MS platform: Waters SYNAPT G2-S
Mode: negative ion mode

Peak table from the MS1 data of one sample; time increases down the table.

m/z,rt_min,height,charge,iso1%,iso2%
309.208,6.26,2.3e2,-,-,-
867.555,6.34,6.5e2,-,-,-
627.460,6.34,4.8e2,-,-,-
157.012,6.34,4.4e2,-,-,-
299.187,6.34,3.6e2,-,-,-
287.187,6.34,3.6e2,-,-,-
311.223,6.34,3.5e2,-,-,-
613.401,6.34,3.3e2,-,-,-
333.207,6.34,3.1e2,-,-,-
161.013,6.34,2.5e2,-,-,-
193.098,6.34,2.3e2,-,-,-
185.083,6.34,2.2e2,-,-,-
267.123,6.34,2.2e2,-,-,-
144.991,6.34,2.0e2,-,-,-
741.512,6.39,5.0e2,-,-,-
223.985,6.39,2.8e2,-,-,-
201.114,6.39,2.4e2,-,-,-
313.106,6.44,2.7e2,-,-,-
395.317,6.44,2.7e2,-,-,-
514.325,6.44,2.6e2,-,-,-
1017.705,6.44,2.2e2,-,-,-
257.042,6.49,4.0e2,-,-,-
353.142,6.49,3.5e2,-,-,-
354.149,6.49,2.2e2,-,-,-
751.515,6.54,5.2e2,-,-,-
269.176,6.54,3.6e2,-,-,-
717.477,6.59,5.4e2,-,-,-
337.183,6.59,3.3e2,-,-,-
166.033,6.59,2.6e2,-,-,-
225.079,6.59,2.4e2,-,-,-
818.516,6.65,3.7e2,-,-,-
473.310,6.65,3.4e2,-,-,-
180.994,6.65,3.1e2,-,-,-
363.222,6.65,3.1e2,-,-,-
398.233,6.65,2.9e2,-,-,-
196.062,6.65,2.3e2,-,-,-
1032.584,6.65,2.2e2,-,-,-
267.159,6.70,4.5e2,-,-,-
295.156,6.70,3.5e2,-,-,-
572.348,6.70,3.4e2,-,-,-
237.112,6.70,3.3e2,-,-,-
687.435,6.70,3.2e2,-,-,-
499.308,6.70,2.6e2,-,-,-
269.138,6.70,2.5e2,-,-,-
612.396,6.75,5.6e2,-,-,-
554.264,6.75,4.0e2,-,-,-
401.129,6.75,3.4e2,-,-,-
571.348,6.75,3.3e2,-,-,-
329.235,6.75,3.3e2,-,-,-
258.053,6.75,3.2e2,-,-,-
263.130,6.75,3.2e2,-,-,-
251.096,6.75,2.9e2,-,-,-
179.001,6.75,2.7e2,-,-,-
843.556,6.82,5.9e2,-,-,-
726.513,6.82,5.6e2,-,-,-
425.364,6.82,3.7e2,-,-,-
263.166,6.82,3.3e2,-,-,-
197.992,6.82,3.0e2,-,-,-
429.154,6.82,2.6e2,-,-,-
323.123,6.82,2.6e2,-,-,-
323.188,6.88,4.1e2,-,-,-
165.030,6.88,4.1e2,-,-,-
209.095,6.88,3.6e2,-,-,-
365.155,6.88,3.5e2,-,-,-
298.130,6.88,3.4e2,-,-,-
405.268,6.88,2.5e2,-,-,-
986.473,6.93,5.6e2,-,-,-
570.345,6.93,3.6e2,-,-,-
760.514,6.93,3.5e2,-,-,-
209.047,6.93,3.4e2,-,-,-
131.012,6.93,3.4e2,-,-,-
393.232,6.93,3.3e2,-,-,-
345.137,6.93,3.1e2,-,-,-
255.062,6.93,3.1e2,-,-,-
337.238,6.93,3.0e2,-,-,-
493.362,6.93,2.9e2,-,-,-
339.178,6.93,2.5e2,-,-,-
686.434,6.98,5.1e2,-,-,-
227.129,6.98,4.2e2,-,-,-
731.442,6.98,3.4e2,-,-,-
165.021,6.98,3.3e2,-,-,-
297.171,6.98,2.5e2,-,-,-
685.433,6.98,2.4e2,-,-,-
671.468,7.03,5.4e2,-,-,-
387.114,7.03,4.6e2,-,-,-
485.280,7.03,3.3e2,-,-,-
498.309,7.03,3.2e2,-,-,-
465.172,7.03,3.2e2,-,-,-
805.624,7.03,2.9e2,-,-,-
1018.665,7.08,5.1e2,-,-,-
1044.687,7.08,3.5e2,-,-,-
337.168,7.08,3.2e2,-,-,-
237.080,7.13,3.1e2,-,-,-
159.869,7.18,6.7e2,-,-,-
226.801,7.18,5.4e2,-,-,-
381.195,7.18,4.7e2,-,-,-
274.982,7.18,4.5e2,-,-,-
569.338,7.18,4.3e2,-,-,-
249.807,7.18,3.6e2,-,-,-
136.863,7.18,3.5e2,-,-,-
